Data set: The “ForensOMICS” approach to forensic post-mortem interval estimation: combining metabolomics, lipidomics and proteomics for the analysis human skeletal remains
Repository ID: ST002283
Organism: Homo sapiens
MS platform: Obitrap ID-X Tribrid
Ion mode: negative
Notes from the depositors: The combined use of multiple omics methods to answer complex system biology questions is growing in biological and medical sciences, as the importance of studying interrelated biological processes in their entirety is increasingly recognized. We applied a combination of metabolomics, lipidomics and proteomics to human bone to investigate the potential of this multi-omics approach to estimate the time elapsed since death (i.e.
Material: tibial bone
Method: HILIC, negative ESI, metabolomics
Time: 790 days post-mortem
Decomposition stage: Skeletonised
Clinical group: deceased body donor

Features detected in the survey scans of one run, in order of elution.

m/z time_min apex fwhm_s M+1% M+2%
513.266 1.69 1.4e5 7 - -
555.276 1.69 1.4e5 7 - -
462.961 1.70 1.2e6 5 9 -
512.958 1.70 2.8e5 5 - -
467.224 1.70 2.4e5 7 - -
398.203 1.70 2.3e5 8 19 -
518.224 1.70 1.9e5 7 40 -
412.218 1.70 1.9e5 9 - -
380.975 1.70 1.8e5 5 - -
454.229 1.70 1.6e5 8 - -
681.355 1.70 1.6e5 7 - -
442.229 1.70 1.6e5 8 - -
468.244 1.70 1.4e5 9 - -
382.208 1.70 1.4e5 8 - -
390.162 1.70 1.3e5 4 - -
539.281 1.70 1.3e5 7 - -
663.341 1.70 1.2e5 2 - -
484.239 1.70 1.2e5 7 - -
476.977 1.71 3.2e5 5 - -
534.982 1.71 3.2e5 5 - -
440.213 1.71 1.6e5 8 - -
399.186 1.71 1.3e5 8 - -
438.234 1.71 1.3e5 6 - -
470.224 1.71 1.3e5 8 - -
483.255 1.71 1.2e5 8 - -
543.277 1.71 1.2e5 8 - -
666.057 1.72 2.3e6 6 47 14
525.266 1.72 1.8e5 6 - -
371.192 1.72 1.7e5 11 - -
664.063 1.72 1.6e5 5 - -
416.213 1.73 1.2e5 6 - -
497.271 1.74 2.2e5 8 - -
426.234 1.75 1.8e5 8 - -
373.207 1.75 1.6e5 8 - -
383.192 1.75 1.6e5 9 - -
369.176 1.75 1.6e5 10 - -
444.244 1.75 1.5e5 6 - -
440.250 1.75 1.5e5 7 - -
509.271 1.75 1.3e5 12 - -
470.260 1.75 1.3e5 10 - -
472.276 1.75 1.3e5 8 - -
359.193 1.75 1.3e5 7 - -
396.223 1.75 1.2e5 7 - -
370.208 1.75 1.2e5 9 - -
421.278 1.76 3.7e5 10 26 -
355.197 1.76 2.6e5 7 - -
353.181 1.76 1.5e5 8 - -
385.207 1.77 1.3e5 10 - -
369.213 1.78 1.8e5 9 - -
444.281 1.78 1.3e5 9 - -
421.224 1.79 2.9e5 8 24 -
520.908 1.81 2.1e5 9 - -
365.139 1.81 1.9e5 6 - -
383.228 1.81 1.3e5 8 - -
369.249 1.81 1.3e5 8 - -
588.895 1.82 1.8e5 8 - -
649.378 1.83 2.7e6 9 37 -
384.934 1.83 3.4e5 9 - -
536.882 1.83 3.0e5 9 - -
400.907 1.83 2.9e5 8 - -
669.380 1.83 2.5e5 8 34 -
447.141 1.83 2.3e5 6 25 -
379.154 1.84 5.5e5 6 - -
717.365 1.84 4.1e5 6 42 12
513.017 1.84 3.4e5 8 17 -
452.921 1.84 3.2e5 9 - -
415.254 1.84 1.7e5 8 - -
785.352 1.84 1.4e5 8 38 -
443.285 1.84 1.4e5 6 - -
515.129 1.84 1.3e5 6 - -
373.043 1.84 1.3e5 8 24 -
468.895 1.85 3.4e5 8 8 -
484.869 1.85 1.6e5 8 - -
620.843 1.85 1.4e5 8 - -
440.996 1.85 1.3e5 8 - -
651.384 1.86 2.3e5 9 - -
624.406 1.86 2.2e5 8 37 -
675.393 1.86 1.7e5 9 45 -
397.244 1.86 1.6e5 8 - -
672.856 1.86 1.3e5 8 - -
670.412 1.87 7.1e5 9 - -
604.869 1.87 2.0e5 9 - -
688.830 1.87 1.3e5 6 - -
552.856 1.88 1.5e5 9 - -
393.170 1.91 5.8e5 9 22 -
671.415 1.91 2.4e5 8 - -
461.157 1.91 1.9e5 9 24 -
660.384 1.91 1.8e5 9 43 41
529.144 1.91 1.2e5 9 40 -
503.321 1.91 3.1e5 10 34 -
517.305 1.92 1.2e6 4 37 7
395.242 1.92 1.7e5 7 23 -
584.339 1.92 1.3e5 4 38 -
698.443 1.93 8.1e5 7 37 9
501.310 1.93 3.0e5 4 31 -
652.438 1.93 2.8e5 6 41 10
543.321 1.93 2.4e5 6 28 -
568.344 1.93 1.8e5 5 31 -
677.409 1.94 9.9e5 7 38 11
556.398 1.95 1.4e5 6 45 -
